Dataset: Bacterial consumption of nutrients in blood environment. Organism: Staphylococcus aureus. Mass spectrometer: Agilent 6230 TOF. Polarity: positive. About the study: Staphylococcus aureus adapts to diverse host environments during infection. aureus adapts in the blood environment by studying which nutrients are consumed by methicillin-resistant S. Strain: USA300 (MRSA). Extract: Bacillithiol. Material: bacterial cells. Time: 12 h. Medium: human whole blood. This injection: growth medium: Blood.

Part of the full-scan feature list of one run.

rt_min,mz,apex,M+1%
4.04,789.276,1.5e4,-
4.04,614.488,1.4e4,-
4.04,222.112,1.3e4,-
4.04,408.347,1.2e4,-
4.04,125.076,1.1e4,-
4.04,789.360,9.6e3,-
4.04,149.125,7.9e3,-
4.06,588.247,1.8e4,37
4.06,754.181,1.7e4,31
4.06,732.199,1.3e4,-
4.06,164.040,1.2e4,-
4.07,168.123,1.8e4,-
4.07,245.092,1.4e4,-
4.07,698.107,1.2e4,-
4.09,279.159,7.9e3,-
4.11,185.160,1.7e4,-
4.11,182.121,1.2e4,-
4.12,78.091,3.3e4,-
4.12,719.086,2.0e4,29
4.12,527.160,1.7e4,-
4.12,553.152,1.3e4,-
4.12,481.275,8.9e3,-
4.14,90.090,1.8e4,-
4.14,496.421,9.3e3,-
4.14,293.174,8.3e3,-
4.16,806.569,4.0e4,54
4.16,570.460,1.7e4,-
4.16,295.290,1.3e4,-
4.16,169.097,9.4e3,-
4.16,125.072,9.3e3,-
4.17,96.044,2.8e4,-
4.17,241.225,1.6e4,-
4.17,458.377,1.1e4,-
4.17,135.117,1.0e4,-
4.19,349.182,1.6e4,-
4.19,210.120,9.0e3,-
4.21,57.020,3.5e4,-
4.22,183.164,4.8e4,-
4.22,162.144,1.3e4,-
4.22,541.242,1.2e4,-
